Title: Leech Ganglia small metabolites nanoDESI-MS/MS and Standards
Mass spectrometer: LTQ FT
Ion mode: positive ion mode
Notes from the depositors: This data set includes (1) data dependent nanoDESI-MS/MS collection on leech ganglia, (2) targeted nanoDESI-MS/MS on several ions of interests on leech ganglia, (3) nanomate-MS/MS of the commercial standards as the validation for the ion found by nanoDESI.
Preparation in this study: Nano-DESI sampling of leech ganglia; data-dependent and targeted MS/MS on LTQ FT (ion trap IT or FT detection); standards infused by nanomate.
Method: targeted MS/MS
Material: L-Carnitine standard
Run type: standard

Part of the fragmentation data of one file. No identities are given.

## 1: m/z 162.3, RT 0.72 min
61.3;999
53.5;916
63.5;915
76.3;885
103.1;861
62.4;827
72.2;815
85.1;746
52.5;718
59.2;684
73.2;682
66.1;679
75.3;672
67.2;669
84.1;651
57.3;650
56.5;638
82.0;570
93.9;561
89.1;471
90.1;449
95.9;446
80.0;424
81.0;423
86.0;420
94.9;417

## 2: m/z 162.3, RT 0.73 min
56.9;999
54.7;954
103.0;939
65.8;923
60.9;867
74.6;859
79.7;727
55.7;725
62.7;716
64.6;708
70.6;705
57.8;699
71.6;697
75.6;685
88.4;639
59.7;626
67.7;612
69.6;606
102.0;498
110.2;395
108.0;315

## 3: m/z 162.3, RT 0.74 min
55.7;999
103.0;987
57.7;976
68.4;871
75.9;839
52.5;796
51.6;792
69.5;762
58.9;731
50.5;715
53.3;684
79.0;680
72.6;660
70.7;654
60.0;642
54.5;596
73.8;580
65.3;573
91.6;563
56.7;558
67.2;557
80.0;519
84.9;501
61.1;497
82.9;485
86.0;464
103.9;428
82.0;428
121.8;400
136.9;387
133.9;367
117.1;360
119.9;348
116.1;330

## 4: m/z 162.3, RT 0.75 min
103.0;999
55.7;717
61.6;650
72.0;622
56.7;608
59.6;604
70.6;601
62.7;594
52.7;540
76.6;520
67.6;506
66.4;504
68.5;497
69.5;486
60.5;484
108.2;475
74.8;465
65.5;461
94.9;392
116.9;364
94.0;362
106.0;349
123.1;286
96.9;283
96.1;272

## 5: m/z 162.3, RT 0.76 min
56.0;999
103.1;961
65.9;951
68.9;917
67.9;867
72.7;848
55.1;839
58.7;773
57.6;758
63.9;755
61.8;730
86.1;722
66.9;693
59.9;692
87.1;690
62.8;676
52.4;668
53.5;656
80.9;647
50.4;645
64.9;642
60.8;641
78.9;618
79.9;610
70.8;605
51.4;604
85.1;579
78.0;552
83.1;503
82.1;500
88.0;448
91.1;406
89.1;392
105.0;340

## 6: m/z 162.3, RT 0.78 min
103.1;999
62.0;915
59.7;745
58.4;707
57.3;703
55.2;671
65.0;662
70.8;655
72.9;649
77.7;610
82.4;610
63.1;605
51.4;601
54.2;601
60.7;596
81.3;572
67.8;556
65.9;547
86.8;535
71.6;530
63.9;503
53.2;497
75.0;400
119.9;350
88.9;343
109.0;329
104.0;317
105.9;314
108.1;310
105.0;275
111.2;266

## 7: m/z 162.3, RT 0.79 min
103.1;999
62.3;933
54.7;905
58.6;901
63.3;843
51.5;828
67.6;827
59.6;793
61.3;765
57.6;735
56.7;698
74.5;678
55.7;673
69.5;652
88.3;646
70.5;641
71.5;630
65.9;582
135.1;566
96.9;445
124.8;389
99.1;374
131.1;371
107.1;370
98.0;344
108.0;344
109.9;326
110.9;325
94.9;321

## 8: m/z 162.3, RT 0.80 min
162.1;999
103.1;635
62.7;420
69.5;413
60.9;397
59.9;392
72.5;387
57.0;385
64.9;385
50.6;380
70.5;367
54.3;357
73.5;351
59.0;351
68.4;348
75.4;344
61.7;344
82.0;338
56.1;334
66.5;333
67.4;330
101.8;328
55.3;306
58.1;295
83.9;289
85.9;273
110.0;260
81.0;243
80.0;238
83.1;209
125.1;208
84.9;192
106.0;185
124.0;169

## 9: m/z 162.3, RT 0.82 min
103.1;999
57.3;777
70.5;752
52.5;699
56.2;695
75.4;683
51.5;673
68.4;656
78.5;639
55.3;609
66.4;584
73.5;574
63.4;571
72.4;571
74.4;559
64.5;555
61.3;550
87.0;531
135.1;504
95.9;493
85.1;492
90.0;472
129.0;452
59.1;437
140.0;409
109.9;398
102.1;347
115.1;341
88.9;336
86.0;335
97.0;333
87.9;330
92.9;313
90.9;294
99.0;275

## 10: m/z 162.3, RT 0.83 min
55.6;999
103.1;949
60.2;907
62.4;891
66.3;868
52.7;857
61.3;844
57.4;842
58.3;822
74.7;802
68.5;794
65.3;787
69.6;771
50.7;765
67.4;758
63.4;711
64.4;699
101.9;608
114.1;444
96.0;410
130.9;350

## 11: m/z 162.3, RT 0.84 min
162.1;999
103.1;527
72.5;410
55.5;409
57.7;402
61.0;400
76.6;387
62.1;380
53.6;363
69.4;348
63.1;345
77.7;345
78.9;340
83.4;339
56.6;328
65.8;314
68.4;312
64.9;308
71.4;306
80.2;292
66.8;291
59.9;274
93.9;251
87.0;233
64.0;218
85.9;183
92.0;159
117.9;158
89.9;144

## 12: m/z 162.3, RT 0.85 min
162.1;999
103.0;615
72.0;448
66.8;406
67.8;406
60.7;380
58.6;364
61.8;357
62.7;356
74.9;352
64.6;349
57.6;347
50.7;329
63.5;322
53.7;317
68.8;312
51.6;311
77.6;310
69.8;296
72.9;276
70.9;255
115.0;183
148.1;168
116.9;156
